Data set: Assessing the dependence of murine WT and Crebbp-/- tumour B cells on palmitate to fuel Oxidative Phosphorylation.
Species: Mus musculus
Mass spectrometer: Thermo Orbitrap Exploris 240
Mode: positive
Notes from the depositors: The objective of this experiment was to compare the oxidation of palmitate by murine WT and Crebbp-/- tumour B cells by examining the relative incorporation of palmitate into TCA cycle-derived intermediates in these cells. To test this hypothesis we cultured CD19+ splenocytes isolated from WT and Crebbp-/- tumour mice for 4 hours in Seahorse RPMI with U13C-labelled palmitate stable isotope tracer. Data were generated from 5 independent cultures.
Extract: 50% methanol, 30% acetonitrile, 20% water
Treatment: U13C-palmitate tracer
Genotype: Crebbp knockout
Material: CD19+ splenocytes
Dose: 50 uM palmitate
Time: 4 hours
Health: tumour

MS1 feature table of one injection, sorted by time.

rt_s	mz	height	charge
77	90.067	1.2e6	-
77	704.559	9.3e5	-
77	89.619	8.3e5	-
77	89.955	7.6e5	-
77	755.542	6.3e5	-
77	790.576	6.0e5	1
77	87.175	4.5e5	-
77	89.731	4.3e5	-
77	775.604	4.2e5	-
77	840.643	4.2e5	-
77	526.362	3.7e5	2
77	226.993	3.7e5	-
77	85.399	3.6e5	-
77	779.542	3.4e5	-
77	657.342	3.2e5	-
77	736.608	3.1e5	-
77	700.573	3.0e5	-
77	809.652	3.0e5	-
77	854.685	2.8e5	-
77	554.176	2.7e5	-
77	865.651	2.6e5	-
77	701.576	2.5e5	-
77	195.643	2.2e5	-
77	86.728	2.1e5	-
78	779.578	1.1e6	1
78	823.641	1.0e6	-
78	532.278	8.5e5	-
78	795.575	8.3e5	-
78	84.509	5.2e5	-
78	764.599	5.1e5	-
78	351.243	4.8e5	-
78	791.689	4.1e5	-
78	613.182	3.4e5	-
78	700.528	3.3e5	-
78	855.574	3.1e5	-
78	297.242	3.0e5	-
78	764.559	2.8e5	-
78	88.066	2.7e5	-
78	426.277	2.2e5	-
78	639.314	2.1e5	-
